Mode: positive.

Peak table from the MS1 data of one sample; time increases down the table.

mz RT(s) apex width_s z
770.835 1021 7.5e1 6 -
671.606 1021 4.2e1 4 -
511.512 1022 5.4e1 4 -
129.991 1022 4.5e1 4 -
716.692 1022 6.9e1 4 -
523.487 1023 6.5e1 4 -
494.472 1023 6.3e1 6 -
669.592 1023 4.0e1 9 -
673.620 1024 6.5e1 6 -
615.539 1024 6.5e1 4 -
722.730 1024 4.4e1 3 -
541.537 1024 6.9e1 7 -
484.488 1024 6.7e1 4 -
518.475 1024 6.1e1 4 -
627.626 1024 4.6e1 7 -
478.430 1024 3.9e1 5 -
527.531 1025 4.7e1 7 -
597.610 1025 8.2e1 4 -
506.470 1025 6.5e1 3 -
589.536 1026 8.6e1 9 -
587.521 1026 7.4e1 4 -
717.705 1026 5.0e1 7 -
639.636 1026 7.3e1 6 -
671.637 1026 5.8e1 3 -
102.091 1026 3.2e1 10 -
754.412 1027 3.5e1 4 -
700.688 1027 7.9e1 5 -
693.693 1027 6.1e1 3 -
1349.840 1027 5.5e1 4 -
1006.764 1027 2.4e1 4 -
611.633 1028 8.2e1 3 -
698.670 1028 6.6e1 4 -
716.687 1028 6.2e1 5 -
479.443 1028 2.1e1 3 -
103.962 1028 2.5e1 4 -
670.642 1029 8.7e1 6 -
457.335 1029 2.4e1 6 -
413.273 1029 8.7e1 5 -
523.496 1029 6.7e1 5 -
557.505 1029 6.5e1 4 -
